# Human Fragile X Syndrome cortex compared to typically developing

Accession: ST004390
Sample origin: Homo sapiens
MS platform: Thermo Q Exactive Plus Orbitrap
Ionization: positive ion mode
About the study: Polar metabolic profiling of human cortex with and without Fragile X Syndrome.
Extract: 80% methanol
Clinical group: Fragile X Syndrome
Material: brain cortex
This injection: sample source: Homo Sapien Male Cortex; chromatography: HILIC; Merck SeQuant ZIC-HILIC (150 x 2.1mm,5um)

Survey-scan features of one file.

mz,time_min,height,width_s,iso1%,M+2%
215.154,3.27,2.1e6,6,15,-
171.113,3.27,1.7e6,17,-,-
111.092,3.27,1.3e6,10,-,-
203.139,3.27,9.9e5,80,10,-
116.071,3.34,1.2e6,13,-,-
104.071,3.39,9.0e5,59,-,-
144.982,3.44,3.2e6,6,5,44
116.071,3.51,1.7e6,19,6,-
128.082,3.51,1.5e6,22,6,-
233.149,3.58,1.0e6,57,11,-
264.196,3.68,1.4e6,42,19,-
171.149,3.70,6.1e6,25,13,-
158.096,3.70,2.7e6,9,13,-
155.154,3.70,2.4e6,12,9,-
157.079,3.70,1.9e6,6,-,-
144.982,3.70,1.9e6,6,-,-
86.097,3.70,1.4e6,28,-,-
146.980,3.70,8.4e5,6,-,-
104.107,3.70,8.3e5,7,-,-
142.086,3.75,8.2e5,32,8,-
170.081,3.78,2.9e6,26,9,-
271.074,3.82,2.9e6,38,12,5
232.154,3.82,2.4e6,46,12,-
150.055,3.85,1.4e6,22,9,-
151.061,3.85,7.9e5,30,-,-
88.076,3.87,3.4e6,74,-,-
144.982,3.87,2.4e6,6,-,-
146.980,3.87,1.1e6,10,-,-
168.066,3.90,1.1e6,22,9,-
113.108,3.94,2.2e6,49,-,-
155.154,3.97,2.7e6,7,9,-
215.154,3.97,2.3e6,7,17,-
111.092,3.97,2.0e6,35,-,-
185.111,3.97,1.1e6,17,-,-
279.093,3.97,7.6e5,13,22,-
189.123,3.99,1.7e6,43,9,-
123.055,4.02,3.1e6,10,-,-
137.046,4.02,1.4e6,10,-,-
113.108,4.04,2.3e6,6,-,-
98.985,4.04,1.2e6,103,-,-
150.112,4.04,6.8e5,26,6,-
269.161,4.07,9.2e5,58,16,-
268.104,4.14,1.5e7,26,11,1
139.123,4.14,1.8e6,57,-,-
113.108,4.16,2.6e6,10,-,-
137.046,4.16,2.5e6,17,5,-
257.113,4.19,8.0e6,25,12,1
183.078,4.19,2.7e6,314,8,-
219.134,4.19,1.7e6,36,10,-
251.077,4.19,1.3e6,17,-,-
155.047,4.19,6.9e5,346,-,-
178.123,4.26,1.2e7,61,12,1
136.062,4.26,1.1e7,7,-,-
88.076,4.26,3.2e6,16,-,-
86.097,4.26,1.8e6,19,-,-
176.038,4.26,1.0e6,26,8,-
212.103,4.26,6.7e5,49,-,-
220.118,4.28,5.0e7,39,-,-
74.097,4.28,4.0e6,14,-,-
191.048,4.28,3.1e6,27,7,5
123.055,4.28,1.7e6,14,-,-
260.160,4.28,1.2e6,39,-,-
242.100,4.31,3.1e6,33,11,-
221.121,4.35,5.0e6,40,-,-
88.022,4.35,3.0e6,17,4,6
113.108,4.35,2.9e6,9,-,-
111.092,4.35,2.5e6,14,6,-
202.107,4.35,2.5e6,40,-,-
171.149,4.38,6.0e6,33,-,-
144.982,4.38,3.6e6,4,-,-
157.079,4.38,2.5e6,7,-,-
139.123,4.38,2.4e6,13,-,-
215.154,4.38,2.4e6,6,-,-
146.980,4.38,1.7e6,4,-,-
185.111,4.38,1.1e6,6,-,-
184.097,4.38,1.1e6,42,-,-
271.092,4.38,7.1e5,22,13,-
114.066,4.40,1.3e8,9,-,-
136.062,4.40,2.2e7,9,0,-
134.027,4.40,6.3e6,23,4,-
120.081,4.40,4.5e6,6,-,-
166.086,4.40,4.2e6,7,-,-
86.061,4.40,6.7e5,19,-,-
137.065,4.45,1.2e6,17,-,-
88.022,4.47,2.7e6,16,-,-
74.097,4.50,7.7e6,6,4,-
158.096,4.50,5.1e6,6,12,-
171.149,4.50,4.9e6,27,-,-
146.980,4.50,2.0e6,9,-,-
215.154,4.50,1.0e6,6,-,-
104.107,4.50,8.4e5,9,-,-
72.081,4.50,7.7e5,24,-,-
115.063,4.55,3.8e6,16,-,-
218.139,4.62,2.3e6,33,12,-
103.055,4.62,1.2e6,10,-,-
115.070,4.64,1.5e7,22,2,1
227.125,4.64,1.2e7,17,9,1
114.069,4.64,5.1e6,12,6,5
114.071,4.64,2.2e6,9,13,11
114.073,4.64,1.2e6,9,-,-
